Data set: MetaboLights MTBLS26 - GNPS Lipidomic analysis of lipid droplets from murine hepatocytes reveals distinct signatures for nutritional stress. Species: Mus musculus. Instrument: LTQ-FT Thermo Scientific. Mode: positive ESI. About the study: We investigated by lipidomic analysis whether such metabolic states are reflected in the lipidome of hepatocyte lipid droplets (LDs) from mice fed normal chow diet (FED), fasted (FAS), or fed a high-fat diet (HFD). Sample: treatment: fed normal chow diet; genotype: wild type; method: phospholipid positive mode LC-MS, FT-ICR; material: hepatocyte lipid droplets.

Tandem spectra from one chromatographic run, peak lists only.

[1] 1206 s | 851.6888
mz,intensity
597.5041,999
833.7914,332
521.5127,286
569.4965,254
577.5192,251
595.5805,250
653.6224,197
791.4772,183
441.0810,170
551.4543,160

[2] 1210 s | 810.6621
mz,intensity
465.3191,999
793.5159,243
649.4377,185
311.1856,178
511.2836,157
293.1669,98
463.2997,38
339.2695,34
265.1848,25
227.1405,25

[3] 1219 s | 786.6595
mz,intensity
440.3407,999
439.3418,931
769.4954,633
768.5335,342
625.4448,305
465.2994,280
311.1793,228
624.4695,212
512.3234,202
312.1754,153

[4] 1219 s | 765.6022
mz,intensity
621.3774,999
509.2975,889
461.2739,301
485.3755,179
439.2981,103
599.3729,96
313.2231,81
487.2894,76
327.1665,72
747.4620,58

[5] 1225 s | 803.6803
mz,intensity
533.3645,999
659.5253,717
475.3861,617
547.3552,262
645.5355,225
351.1823,221
546.7296,164
631.3653,133
757.5116,101
440.4981,76

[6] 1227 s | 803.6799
mz,intensity
533.3366,999
659.5035,921
475.4081,593
351.2718,582
645.4811,480
603.5418,332
547.5998,298
785.7106,275
786.3193,174
527.6881,121

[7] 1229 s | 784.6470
mz,intensity
439.3979,999
767.5308,319
311.2986,227
511.4219,182
293.2666,148
623.4468,123
201.1718,52
237.1890,33
640.5635,29
283.1608,23

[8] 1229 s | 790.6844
mz,intensity
646.3074,999
534.3797,597
533.2207,479
469.2649,279
462.3526,261
442.3784,257
352.0607,248
351.2275,246
512.3689,193
461.4217,185

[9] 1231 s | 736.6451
mz,intensity
575.4241,999
463.2853,912
439.2994,728
465.3177,149
437.2376,107
719.4827,84
263.1544,62
319.2040,25
701.4016,20
245.1916,19

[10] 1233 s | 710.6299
mz,intensity
549.4213,999
437.3038,805
439.3031,451
465.3218,235
411.2679,121
693.6806,79
693.1802,69
548.8572,18
436.7639,17

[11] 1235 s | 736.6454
mz,intensity
575.4141,999
463.2685,950
439.2877,722
465.3025,152
719.3084,92
437.2636,90
263.1459,70
719.8257,24
701.4424,23
313.1956,21

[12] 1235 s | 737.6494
mz,intensity
463.2928,999
576.4371,998
575.4491,858
439.3244,841
464.2750,751
440.3237,520
465.3011,140
466.2944,105
720.4290,100
263.1397,97
